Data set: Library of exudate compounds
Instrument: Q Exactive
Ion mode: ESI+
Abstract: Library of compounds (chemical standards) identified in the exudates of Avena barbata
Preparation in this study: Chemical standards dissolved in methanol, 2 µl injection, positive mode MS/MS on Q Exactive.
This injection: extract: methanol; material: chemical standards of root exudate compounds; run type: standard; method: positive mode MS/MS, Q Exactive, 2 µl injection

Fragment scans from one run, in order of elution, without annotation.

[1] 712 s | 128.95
87.067 = 100
62.983 = 12
70.041 = 10
83.086 = 4
69.071 = 4
112.077 = 4
55.055 = 3
86.097 = 3
101.061 = 3
59.050 = 3
111.056 = 2
101.083 = 2
62.958 = 2
59.938 = 2
85.018 = 2

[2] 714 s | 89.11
72.082 = 100
72.045 = 19
70.066 = 16
73.085 = 3
71.069 = 2

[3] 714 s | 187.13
104.993 = 100
187.127 = 92
88.022 = 63
83.087 = 6
142.069 = 4
105.996 = 3
181.029 = 1
163.018 = 1
59.991 = 1

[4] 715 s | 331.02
98.985 = 100
59.062 = 96
272.971 = 32
176.990 = 32
174.992 = 20
252.998 = 13
60.057 = 10
254.996 = 8
304.013 = 4
128.954 = 2
192.895 = 2
57.980 = 2
132.821 = 2

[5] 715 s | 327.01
98.985 = 100
174.993 = 54
251.001 = 22
327.010 = 1

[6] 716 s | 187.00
104.993 = 100
88.022 = 58
83.086 = 8
163.019 = 5
142.069 = 3
181.029 = 3
105.049 = 2
130.939 = 1

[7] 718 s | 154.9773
149.973 = 100
131.962 = 68
95.061 = 32
154.978 = 9
69.962 = 4
58.066 = 3
109.102 = 3
59.074 = 3
71.953 = 2
95.086 = 2
85.077 = 2
67.055 = 1
52.917 = 1

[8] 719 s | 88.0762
88.077 = 100
72.082 = 26
70.066 = 24
72.045 = 7
68.051 = 1

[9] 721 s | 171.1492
171.150 = 100
89.072 = 46
72.045 = 21
83.087 = 5
126.092 = 1
55.055 = 1
85.066 = 1
107.087 = 1

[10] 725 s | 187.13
187.127 = 100
88.022 = 80
104.993 = 53
83.086 = 9
105.049 = 4
142.069 = 2
181.029 = 2
130.939 = 2
105.997 = 1
89.026 = 1
70.931 = 1
68.894 = 1

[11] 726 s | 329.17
212.096 = 100
98.985 = 70
174.993 = 28
176.990 = 14
252.998 = 13
288.089 = 7
251.002 = 6
213.100 = 5
270.078 = 1

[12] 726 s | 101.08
55.055 = 100
56.051 = 51
59.050 = 36
83.050 = 22
72.082 = 8
57.054 = 4
57.035 = 3
82.066 = 2
53.040 = 2
73.085 = 1
